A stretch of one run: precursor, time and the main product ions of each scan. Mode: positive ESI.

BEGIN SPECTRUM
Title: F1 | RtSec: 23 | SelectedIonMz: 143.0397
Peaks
113.9638 (999)
56.9429 (708)
72.9377 (470)
84.9602 (290)
122.0192 (164)
90.9481 (140)
116.9725 (110)
97.9692 (103)
131.9745 (78)
74.9533 (68)
END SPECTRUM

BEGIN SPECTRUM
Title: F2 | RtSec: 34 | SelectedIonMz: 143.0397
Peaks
113.9639 (999)
56.9430 (776)
72.9377 (552)
84.9602 (350)
122.0194 (240)
90.9481 (133)
120.0238 (114)
97.9691 (105)
131.9744 (89)
74.9533 (78)
END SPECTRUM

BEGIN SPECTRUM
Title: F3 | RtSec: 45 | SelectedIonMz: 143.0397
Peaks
113.9639 (999)
56.9429 (750)
72.9377 (524)
84.9602 (326)
122.0193 (279)
90.9481 (156)
120.0237 (115)
97.9692 (103)
131.9742 (91)
74.9533 (80)
END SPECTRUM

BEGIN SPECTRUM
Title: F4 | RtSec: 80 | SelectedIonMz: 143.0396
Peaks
113.9639 (999)
56.9430 (775)
72.9377 (523)
84.9602 (349)
122.0194 (271)
90.9482 (149)
97.9692 (107)
82.9424 (99)
131.9746 (85)
120.0237 (84)
END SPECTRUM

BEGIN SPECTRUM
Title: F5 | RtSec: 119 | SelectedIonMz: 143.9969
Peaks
122.0194 (999)
84.9602 (389)
113.9639 (191)
56.9430 (190)
120.0238 (132)
72.9377 (108)
104.0091 (98)
60.9872 (95)
121.9662 (63)
98.0604 (60)
END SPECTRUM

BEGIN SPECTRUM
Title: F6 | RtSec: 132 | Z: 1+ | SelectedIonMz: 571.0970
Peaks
301.0723 (999)
293.0130 (176)
302.0749 (128)
303.0695 (19)
146.0688 (16)
294.0137 (16)
END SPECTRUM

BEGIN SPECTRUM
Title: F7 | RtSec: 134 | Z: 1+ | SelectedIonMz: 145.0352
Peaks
122.0194 (999)
84.9601 (154)
60.9872 (108)
104.0089 (99)
121.9662 (94)
118.0653 (86)
78.9976 (65)
124.0151 (61)
145.0347 (53)
123.9642 (41)
END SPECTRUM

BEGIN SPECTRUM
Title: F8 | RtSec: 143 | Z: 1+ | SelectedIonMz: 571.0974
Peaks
301.0723 (999)
293.0131 (179)
302.0752 (125)
89.0601 (32)
303.0693 (25)
133.0859 (21)
70.0657 (16)
294.0171 (14)
569.3132 (14)
226.0254 (14)
END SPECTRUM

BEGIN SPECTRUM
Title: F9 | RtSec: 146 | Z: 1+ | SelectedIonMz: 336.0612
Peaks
334.0650 (999)
336.0616 (100)
END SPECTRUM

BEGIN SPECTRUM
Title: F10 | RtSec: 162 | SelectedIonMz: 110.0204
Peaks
88.0046 (999)
87.0044 (427)
77.9993 (236)
78.9994 (162)
89.0023 (160)
97.0098 (154)
69.9064 (32)
79.9972 (28)
67.0548 (22)
98.0077 (14)
END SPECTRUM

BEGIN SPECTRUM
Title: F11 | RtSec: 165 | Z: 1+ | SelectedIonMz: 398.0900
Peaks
398.0906 (999)
316.0850 (694)
298.0743 (574)
258.0801 (122)
276.0911 (113)
317.0879 (103)
339.0999 (97)
299.0775 (90)
268.0966 (79)
370.0590 (76)
END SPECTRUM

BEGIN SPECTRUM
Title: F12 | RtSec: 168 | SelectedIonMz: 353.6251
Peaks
268.0963 (999)
333.1115 (624)
316.0850 (180)
212.1069 (178)
269.0997 (175)
298.0744 (156)
352.0931 (128)
184.1121 (99)
305.0800 (97)
342.1165 (95)
END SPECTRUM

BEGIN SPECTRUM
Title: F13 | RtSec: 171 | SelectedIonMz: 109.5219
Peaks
88.0046 (999)
87.0044 (353)
97.0099 (203)
78.9995 (200)
77.9992 (181)
98.0138 (37)
67.0548 (11)
96.0096 (11)
74.9981 (10)
85.0072 (10)
END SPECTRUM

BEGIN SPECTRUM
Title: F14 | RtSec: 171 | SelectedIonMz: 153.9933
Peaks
113.9639 (999)
72.9377 (707)
88.0047 (532)
89.0024 (353)
111.0205 (246)
112.0181 (236)
71.9408 (235)
112.9669 (217)
115.9642 (164)
90.9482 (116)
END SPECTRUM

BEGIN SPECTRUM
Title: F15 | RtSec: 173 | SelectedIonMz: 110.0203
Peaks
88.0046 (999)
87.0045 (313)
97.0099 (195)
77.9993 (177)
78.9994 (154)
89.0024 (132)
98.0076 (41)
89.0080 (18)
98.0139 (14)
79.9971 (14)
END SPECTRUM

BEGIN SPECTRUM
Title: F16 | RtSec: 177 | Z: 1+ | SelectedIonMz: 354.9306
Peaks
268.0963 (999)
333.1116 (303)
269.0996 (259)
212.1066 (142)
286.1071 (100)
218.8680 (100)
316.0847 (95)
184.1119 (93)
353.1854 (75)
342.1168 (73)
END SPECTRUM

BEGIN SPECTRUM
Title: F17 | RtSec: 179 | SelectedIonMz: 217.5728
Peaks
162.0912 (999)
190.1226 (333)
190.0861 (201)
189.1146 (129)
133.9302 (126)
172.1117 (118)
57.0706 (112)
135.9264 (90)
56.9655 (87)
163.0947 (81)
END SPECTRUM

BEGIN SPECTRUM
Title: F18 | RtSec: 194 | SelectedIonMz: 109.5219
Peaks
88.0047 (999)
87.0044 (361)
78.9994 (205)
97.0099 (191)
77.9993 (179)
69.0453 (97)
70.0658 (33)
68.0501 (28)
83.0610 (24)
98.0135 (19)
END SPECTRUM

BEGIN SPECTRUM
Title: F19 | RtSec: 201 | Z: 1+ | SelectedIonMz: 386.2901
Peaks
171.0137 (999)
153.0033 (498)
155.0188 (255)
363.2738 (217)
194.0297 (184)
137.0083 (144)
267.1432 (124)
172.0137 (86)
178.0349 (80)
338.3415 (68)
END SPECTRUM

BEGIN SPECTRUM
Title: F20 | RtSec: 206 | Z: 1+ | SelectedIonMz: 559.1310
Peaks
559.1312 (999)
81.0702 (41)
73.0472 (36)
466.5285 (34)
57.0707 (33)
94.9414 (28)
95.0855 (27)
END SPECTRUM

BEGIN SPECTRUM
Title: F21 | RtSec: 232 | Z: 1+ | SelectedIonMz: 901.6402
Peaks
901.6393 (999)
311.2931 (150)
64.9782 (52)
508.0252 (45)
676.9783 (41)
340.8256 (41)
752.6725 (40)
81.0708 (39)
111.9232 (35)
END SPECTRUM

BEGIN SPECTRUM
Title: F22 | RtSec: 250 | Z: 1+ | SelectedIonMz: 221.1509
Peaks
112.0872 (999)
137.0820 (951)
138.1027 (906)
110.0718 (811)
111.0919 (810)
177.1139 (781)
136.0870 (776)
179.0925 (749)
95.0609 (747)
178.1086 (730)
END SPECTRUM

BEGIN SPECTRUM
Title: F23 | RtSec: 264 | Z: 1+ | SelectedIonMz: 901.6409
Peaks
901.6399 (999)
311.2939 (87)
71.1038 (27)
644.0667 (24)
182.8468 (23)
666.1547 (23)
548.2480 (21)
125.9747 (19)
107.9236 (18)
END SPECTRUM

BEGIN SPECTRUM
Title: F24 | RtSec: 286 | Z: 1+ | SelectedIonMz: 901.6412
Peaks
901.6385 (999)
758.0210 (19)
84.9887 (17)
274.1266 (17)
466.2584 (15)
87.9157 (14)
109.1016 (14)
END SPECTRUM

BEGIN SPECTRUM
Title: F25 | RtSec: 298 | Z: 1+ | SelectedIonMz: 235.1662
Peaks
235.1685 (999)
124.0872 (652)
110.0716 (583)
122.0715 (572)
111.0919 (523)
109.0763 (467)
112.0872 (457)
56.0502 (445)
151.0977 (428)
97.0764 (400)
END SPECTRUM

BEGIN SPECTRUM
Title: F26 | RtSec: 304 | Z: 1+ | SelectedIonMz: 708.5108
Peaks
327.0776 (999)
495.2647 (831)
439.2030 (754)
57.0706 (647)
607.3907 (557)
383.1402 (537)
663.4571 (503)
328.0805 (329)
440.2063 (328)
608.3922 (316)
END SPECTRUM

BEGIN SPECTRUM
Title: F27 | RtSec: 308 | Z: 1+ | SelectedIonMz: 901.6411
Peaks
901.6379 (999)
303.2563 (19)
409.6595 (19)
874.3187 (19)
618.7317 (18)
67.0547 (16)
140.9343 (16)
214.0755 (15)
324.3891 (15)
64.0571 (14)
END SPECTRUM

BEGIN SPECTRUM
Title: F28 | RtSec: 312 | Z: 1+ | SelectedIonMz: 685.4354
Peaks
73.0474 (999)
91.0578 (729)
685.4305 (662)
429.0862 (387)
359.0281 (378)
225.0426 (355)
355.0689 (308)
114.0735 (261)
149.0447 (240)
239.0928 (212)
END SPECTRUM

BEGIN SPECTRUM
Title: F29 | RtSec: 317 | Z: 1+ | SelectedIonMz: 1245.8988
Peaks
1245.8960 (999)
229.0011 (17)
1133.8254 (16)
1132.7198 (13)
518.3878 (12)
1133.1449 (12)
485.2764 (12)
193.7728 (10)
426.3773 (9)
END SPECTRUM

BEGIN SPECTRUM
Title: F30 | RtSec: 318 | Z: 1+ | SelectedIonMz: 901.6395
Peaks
901.6393 (999)
70.4839 (31)
135.9776 (15)
70.4874 (15)
820.0267 (14)
63.5131 (14)
296.5360 (13)
72.4869 (13)
89.5532 (13)
END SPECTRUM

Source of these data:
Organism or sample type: Mus musculus
Instrument: Q Exactive
This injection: run type: standard; method: C8 column, positive mode, Q Exactive
Data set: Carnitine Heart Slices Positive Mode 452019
